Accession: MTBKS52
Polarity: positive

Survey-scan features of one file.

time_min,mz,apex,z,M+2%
13.67,101.010,1.2e1,-,-
13.68,165.988,1.8e1,-,-
13.68,438.380,5.1e0,-,-
13.68,608.637,3.0e0,-,-
13.69,125.968,1.1e1,-,-
13.69,112.183,3.0e0,-,-
13.70,256.907,1.6e1,-,-
13.70,128.954,7.1e0,-,-
13.70,590.546,3.0e0,-,-
13.70,454.864,2.0e0,-,-
13.71,112.518,3.6e1,-,-
13.71,818.590,3.0e0,-,-
13.72,110.021,2.3e1,-,-
13.72,196.008,3.0e0,-,-
13.72,572.530,3.0e0,-,-
13.72,223.991,2.1e1,-,-
13.72,539.202,1.0e1,-,-
13.72,124.961,5.1e0,-,-
13.72,492.467,2.0e0,-,-
13.73,114.018,8.1e0,-,-
13.74,186.975,3.1e1,-,-
13.74,126.964,7.1e0,-,-
13.74,112.962,7.1e0,-,-
13.74,270.099,7.1e0,-,-
13.74,153.970,6.1e0,-,-
13.75,125.972,1.1e1,-,-
13.75,111.665,3.0e0,-,-
13.75,450.429,3.0e0,-,-
13.75,111.888,2.0e0,-,-
13.76,270.099,7.1e0,-,-
13.77,141.986,3.7e1,-,-
13.77,113.518,6.1e0,-,-
13.78,100.012,2.4e1,-,-
13.78,165.993,1.9e1,-,-
13.78,492.467,2.0e0,-,-
13.78,182.969,3.3e1,-,-
13.78,639.685,4.1e0,-,-
13.78,250.871,4.1e0,-,-
13.78,149.994,3.0e0,-,-
13.79,141.962,3.0e1,-,-
13.79,112.403,4.1e0,-,-
13.79,124.962,4.1e0,-,-
13.79,464.445,3.0e0,-,-
13.80,101.506,1.1e1,-,-
13.80,158.010,5.5e0,-,-
13.80,702.515,5.1e0,-,-
13.80,166.996,4.1e0,-,-
13.81,115.968,3.2e1,-,-
13.81,465.262,1.6e1,-,-
13.81,137.962,1.4e1,-,-
13.81,512.406,4.1e0,-,-
13.82,259.926,3.0e0,-,-
13.82,140.470,2.0e0,-,-
13.83,223.990,1.9e1,-,-
13.83,111.615,3.0e0,-,-
13.84,114.013,1.1e1,-,-
13.84,159.960,6.1e0,-,-
13.84,169.981,5.1e0,-,-
13.84,111.960,4.1e0,-,-
13.84,599.635,2.0e0,-,-
13.85,313.919,1.0e1,-,-
13.86,149.021,5.1e0,-,-
13.86,462.404,3.0e0,-,-
13.87,215.898,4.1e0,-,-
13.88,110.974,7.1e0,-,-
13.88,662.634,4.1e0,-,-
13.88,140.467,4.1e0,-,-
13.89,113.963,1.4e1,-,-
13.89,102.124,5.1e0,-,-
13.89,428.805,4.1e0,-,-
13.89,668.739,3.0e0,-,-
13.89,115.967,2.5e1,-,-
13.89,702.537,1.2e1,-,-
13.90,158.962,1.8e1,-,-
13.90,141.956,1.6e1,-,-
13.90,592.591,5.1e0,-,-
13.91,158.968,1.9e1,-,-
13.91,422.380,8.1e0,-,-
13.91,159.978,6.1e0,-,-
13.91,505.253,3.0e0,-,-
13.92,796.579,7.1e0,-,-
13.92,705.566,3.0e0,-,-
13.93,114.017,1.4e1,-,-
13.93,102.038,8.1e0,-,-
13.93,707.484,6.1e0,-,-
13.93,391.286,5.1e0,-,-
13.94,140.467,4.1e0,-,-
13.94,241.892,2.6e1,-,-
13.94,142.991,2.2e1,-,-
13.94,111.970,7.1e0,-,-
13.95,117.961,1.3e1,-,-
13.95,138.976,1.0e1,-,-
13.96,284.913,1.9e1,-,-
13.96,658.534,1.0e1,-,-
13.96,113.517,6.1e0,-,-
13.96,124.964,5.3e0,-,-
13.97,145.957,2.6e1,-,-
13.97,223.993,2.0e1,-,-
13.97,790.570,1.0e1,-,-
13.97,540.434,4.1e0,-,-
13.98,182.968,3.1e1,-,-
13.99,284.919,2.4e1,-,-
13.99,101.070,2.1e1,-,-
14.00,510.417,4.1e0,-,-
14.00,494.171,2.4e1,-,-
14.00,159.966,5.1e0,-,-
14.00,199.990,3.0e0,-,-
14.00,752.535,3.0e0,-,-
14.01,186.982,3.5e1,-,-
14.01,485.121,3.1e1,-,-
14.01,110.018,1.8e1,-,-
14.01,149.037,8.1e0,-,-
14.01,101.010,8.1e0,-,-
14.01,250.871,7.1e0,-,-
14.01,571.463,4.1e0,-,-
14.02,445.124,3.4e1,-,-
14.02,715.179,3.0e0,-,-
14.03,463.119,1.2e1,-,-
14.04,508.200,2.1e1,-,-
14.05,354.932,6.1e0,-,-
14.05,110.021,2.1e1,-,-
14.05,446.119,2.0e1,-,-
14.05,422.387,8.4e0,-,-
14.05,153.965,5.1e0,-,-
14.07,140.997,3.5e1,-,-
14.07,284.913,2.3e1,-,-
14.07,114.018,8.1e0,-,-
14.07,102.130,6.1e0,-,-
14.07,125.974,6.1e0,-,-
14.08,113.966,1.6e1,-,-
14.08,144.984,1.0e1,-,-
14.08,111.910,8.1e0,-,-
14.09,445.130,2.4e1,-,-
14.09,245.884,2.4e1,-,-
14.09,297.089,1.5e1,-,-
14.09,117.960,1.0e1,-,-
14.09,576.551,5.1e0,-,-
14.10,167.983,8.1e0,-,-
14.10,531.384,6.1e0,-,-
14.11,100.013,1.4e1,-,-
14.12,145.960,2.5e1,-,-
14.12,444.334,3.0e0,-,-
14.14,422.389,9.1e0,-,-
14.15,182.964,3.0e1,-,-
14.15,244.890,1.3e1,-,-
14.15,746.580,1.2e1,-,-
14.16,286.904,1.3e1,-,-
14.16,165.995,1.2e1,-,-
14.16,137.968,1.1e1,-,-
14.16,100.954,6.1e0,-,-
14.16,560.520,4.1e0,-,-
14.16,101.077,1.5e1,-,-
14.16,554.455,6.1e0,-,-
14.17,658.525,1.0e1,-,-
14.18,149.030,7.6e0,-,-
14.18,188.979,7.5e0,-,-
14.18,408.338,3.4e0,-,-
14.19,313.905,6.1e0,-,-
14.20,186.980,3.6e1,-,-
14.21,117.962,1.6e1,-,-
14.21,165.991,1.4e1,-,-
14.21,466.430,7.1e0,-,-
14.22,241.889,1.8e1,-,-
14.23,112.520,3.4e1,-,-
14.24,223.991,2.1e1,-,-
14.24,100.959,1.1e1,-,-
14.24,103.961,4.1e0,-,-
14.24,110.524,4.1e0,-,-
14.25,114.020,1.1e1,-,-
14.25,541.194,7.1e0,-,-
14.26,182.965,3.2e1,-,-
14.26,142.993,2.3e1,-,-
14.26,576.569,6.1e0,-,-
14.26,552.552,5.1e0,-,-
14.27,102.123,9.1e0,-,-
14.27,115.969,1.9e1,-,-
14.27,165.986,1.6e1,-,-
14.28,518.481,8.1e0,-,-
14.30,270.094,1.6e1,-,-
14.31,145.957,2.7e1,-,-
14.31,110.021,1.5e1,-,-
14.31,117.963,9.1e0,-,-
14.31,244.896,9.1e0,-,-
14.31,137.963,7.1e0,-,-
14.32,466.262,1.8e1,-,-
14.32,614.482,9.1e0,-,-
14.32,634.645,7.5e0,-,-
14.32,112.516,3.1e1,-,-
14.33,100.015,1.8e1,-,-
14.34,101.510,1.2e1,-,-
14.34,160.977,5.1e0,-,-
14.35,245.883,2.8e1,-,-
14.35,223.994,2.4e1,-,-
14.35,137.971,8.1e0,-,-
14.36,101.010,1.0e1,-,-
14.36,391.805,5.1e0,-,-
14.36,490.435,4.1e0,-,-
14.37,142.990,2.0e1,-,-
14.37,149.031,8.1e0,-,-
14.37,702.545,5.1e0,-,-
